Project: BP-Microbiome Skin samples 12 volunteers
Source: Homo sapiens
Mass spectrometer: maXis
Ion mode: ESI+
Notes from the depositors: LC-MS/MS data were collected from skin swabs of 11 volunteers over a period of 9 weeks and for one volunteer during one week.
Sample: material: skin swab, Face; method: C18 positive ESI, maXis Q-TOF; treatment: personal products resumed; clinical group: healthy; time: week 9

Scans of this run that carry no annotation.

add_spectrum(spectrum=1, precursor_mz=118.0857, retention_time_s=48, msms=[(118.0865, 100), (108.0166, 11)])

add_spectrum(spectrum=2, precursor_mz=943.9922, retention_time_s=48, msms=[(943.9903, 100), (900.2057, 16), (892.9319, 14), (889.6738, 18), (856.8719, 28), (820.0573, 24), (793.9174, 22), (768.0467, 14), (763.0580, 18), (741.7543, 18), (661.9010, 15), (640.8867, 17), (639.0562, 17), (621.0732, 17), (565.6531, 15), (408.8299, 18), (342.0883, 23), (228.1236, 26)])

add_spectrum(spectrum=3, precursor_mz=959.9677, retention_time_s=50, msms=[(959.9596, 100), (927.7421, 29), (881.9763, 31), (846.0422, 29), (774.9929, 28), (711.0399, 28), (704.4346, 43), (693.0685, 31), (646.8844, 35), (620.8751, 37), (552.8755, 30), (451.0377, 41), (391.3985, 48), (377.7893, 27), (375.0086, 34), (331.8455, 33), (284.1483, 31), (270.0982, 38)])

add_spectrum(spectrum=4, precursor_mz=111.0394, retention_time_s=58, msms=[(100.0952, 14), (99.0103, 92), (90.9468, 59), (90.0052, 94), (88.0227, 59), (87.0038, 100), (74.9771, 88)])

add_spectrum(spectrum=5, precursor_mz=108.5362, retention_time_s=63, msms=[(99.7713, 31), (99.5113, 40), (98.5109, 100), (98.4552, 59), (89.9618, 49), (87.0046, 56), (79.0150, 47)])

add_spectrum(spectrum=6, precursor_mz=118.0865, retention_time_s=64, msms=[(118.0863, 100), (99.0004, 14)])

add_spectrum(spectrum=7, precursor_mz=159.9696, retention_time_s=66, msms=[(159.9726, 100), (142.9593, 51), (141.9589, 41), (141.0934, 41), (131.9726, 46), (126.8958, 64), (125.9882, 52), (118.9470, 64), (113.9641, 41), (97.9667, 74), (89.9448, 52), (88.9334, 27)])

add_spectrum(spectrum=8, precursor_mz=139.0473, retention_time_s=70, msms=[(121.9753, 38), (121.0375, 56), (120.9806, 51), (116.9672, 62), (102.9817, 42), (102.9676, 100), (101.0442, 11), (93.0461, 55), (85.0273, 48), (84.9619, 76)])

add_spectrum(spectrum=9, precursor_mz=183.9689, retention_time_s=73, msms=[(178.0056, 40), (177.9765, 50), (167.1053, 32), (166.0912, 14), (161.9693, 34), (160.9656, 26), (159.9692, 100), (142.1295, 8), (141.9568, 54), (141.9069, 16), (132.9774, 21), (131.9777, 43), (130.9632, 21), (125.0573, 34), (123.0447, 41), (113.9646, 43), (97.9678, 31), (74.9342, 38)])

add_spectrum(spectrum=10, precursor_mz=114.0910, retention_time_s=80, msms=[(114.1557, 8), (114.0918, 100), (114.0435, 8), (113.9766, 2), (113.0616, 9)])

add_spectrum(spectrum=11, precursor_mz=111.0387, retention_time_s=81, msms=[(108.0166, 51), (99.0134, 56), (90.0165, 12), (88.0228, 36), (87.0049, 100)])

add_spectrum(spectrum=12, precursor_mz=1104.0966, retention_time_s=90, msms=[(1090.9230, 14), (1059.8867, 15), (1051.0840, 21), (1028.9795, 16), (958.1467, 17), (945.9650, 18), (943.9921, 21), (821.9709, 16), (748.9560, 15), (600.3328, 25), (596.2047, 16), (209.0851, 16), (186.1435, 20), (185.0791, 20), (184.0556, 16), (183.1010, 100), (182.0867, 16), (181.0818, 21)])

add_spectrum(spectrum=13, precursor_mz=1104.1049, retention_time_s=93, msms=[(1082.3383, 28), (1061.0386, 15), (1000.2007, 15), (944.4551, 25), (943.9873, 13), (860.9030, 15), (826.9136, 24), (773.8528, 14), (659.0090, 18), (642.0998, 20), (628.7306, 25), (590.7032, 14), (562.9233, 16), (220.9448, 17), (184.1094, 29), (183.0985, 100), (181.0835, 19), (140.0728, 19)])

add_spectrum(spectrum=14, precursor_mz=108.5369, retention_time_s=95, msms=[(99.0083, 55), (96.0089, 80), (89.9674, 88), (87.0036, 100), (86.0089, 92)])

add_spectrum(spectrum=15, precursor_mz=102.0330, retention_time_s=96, msms=[(99.5305, 100), (88.7895, 19), (88.0246, 53), (79.0220, 75)])

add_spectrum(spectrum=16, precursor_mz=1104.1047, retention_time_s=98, msms=[(1059.9644, 13), (1013.9979, 12), (988.5228, 13), (980.2898, 11), (948.1735, 14), (944.1072, 10), (943.9846, 13), (915.4008, 10), (907.3351, 12), (897.0709, 10), (731.8040, 10), (516.8502, 10), (484.8492, 12), (183.0996, 100), (182.8654, 19), (182.1108, 11), (182.0874, 15), (181.0834, 28)])

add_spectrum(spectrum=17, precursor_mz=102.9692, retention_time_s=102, msms=[(97.0272, 42), (91.0378, 24), (88.9408, 14), (88.0215, 100)])

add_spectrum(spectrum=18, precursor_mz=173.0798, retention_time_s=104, msms=[(173.0793, 41), (160.2080, 59), (160.0445, 64), (155.0766, 100), (149.9434, 36), (137.0587, 51), (131.9294, 32), (113.9638, 46), (113.0615, 45), (111.0791, 44), (98.9588, 58), (97.0636, 43), (91.8933, 5)])

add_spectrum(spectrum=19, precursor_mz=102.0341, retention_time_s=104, msms=[(99.9521, 10), (97.0292, 71), (88.0227, 100), (79.0203, 22)])

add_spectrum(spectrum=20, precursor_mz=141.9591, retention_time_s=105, msms=[(125.0959, 48), (97.1008, 49), (97.0656, 50), (95.0863, 100)])

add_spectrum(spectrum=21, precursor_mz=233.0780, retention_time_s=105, msms=[(233.0755, 100), (218.1143, 26), (217.1085, 71), (188.9912, 34), (186.1217, 20), (173.0778, 6), (170.9477, 28), (165.0730, 30), (160.9941, 36), (151.0678, 16), (141.0225, 27), (126.0574, 24), (117.0188, 20), (113.9617, 34), (106.8852, 11)])

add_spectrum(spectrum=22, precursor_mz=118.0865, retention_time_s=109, msms=[(118.0867, 100), (86.9425, 13)])

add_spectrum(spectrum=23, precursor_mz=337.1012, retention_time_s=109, msms=[(335.2507, 65), (329.2142, 37), (321.0382, 67), (320.1312, 51), (303.2960, 32), (295.0474, 56), (294.0580, 44), (293.1656, 84), (271.1183, 48), (265.1485, 78), (255.9429, 68), (210.1557, 28), (200.0104, 18), (181.0847, 76), (180.9189, 68), (168.0800, 43), (132.0962, 100), (122.0785, 15)])

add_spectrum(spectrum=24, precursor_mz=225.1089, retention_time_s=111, msms=[(225.1111, 100), (191.0875, 34), (181.0874, 26), (169.0891, 29), (158.1465, 4), (154.9801, 4), (140.0303, 23), (139.0722, 14), (137.0541, 9), (125.0950, 19), (115.0743, 31), (113.9744, 19), (99.0439, 35)])

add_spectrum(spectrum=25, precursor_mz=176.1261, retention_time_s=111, msms=[(176.1288, 45), (159.1100, 50), (159.0728, 15), (157.9953, 38), (153.9523, 32), (142.0939, 44), (141.9612, 44), (141.0914, 100), (141.0508, 32), (133.1011, 34), (128.9485, 50), (121.1008, 38), (113.0679, 40), (106.9928, 58), (97.9666, 42), (97.0616, 59)])

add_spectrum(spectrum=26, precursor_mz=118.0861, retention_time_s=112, msms=[(118.0866, 100), (100.9523, 23)])

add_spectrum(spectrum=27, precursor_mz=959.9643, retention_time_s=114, msms=[(959.9508, 100), (957.9818, 39), (894.6307, 23), (875.1639, 34), (847.8057, 13), (840.1133, 35), (835.3895, 26), (707.6824, 16), (675.2283, 35), (671.2412, 11), (647.9105, 40), (627.0217, 26), (590.7754, 33), (561.0380, 41), (545.1940, 34), (406.8823, 32), (315.1950, 58), (175.0342, 50)])

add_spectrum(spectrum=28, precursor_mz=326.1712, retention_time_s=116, msms=[(326.1739, 100), (308.1655, 35), (287.0270, 29), (282.2011, 28), (281.1501, 28), (280.1677, 30), (278.9445, 28), (278.1848, 27), (242.8683, 29), (209.0878, 37), (183.0992, 29), (178.0957, 27), (175.1105, 31), (170.1169, 26), (156.1057, 48), (145.0451, 36), (140.0680, 37), (110.0716, 35)])

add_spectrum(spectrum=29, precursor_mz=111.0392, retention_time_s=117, msms=[(108.1012, 8), (100.9323, 12), (99.0162, 30), (97.0273, 36), (96.0070, 100), (88.0227, 13), (87.0073, 11), (78.0013, 39), (74.9772, 29)])

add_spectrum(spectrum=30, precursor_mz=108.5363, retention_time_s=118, msms=[(105.0130, 100), (98.9529, 39), (96.0070, 92), (81.0387, 77)])
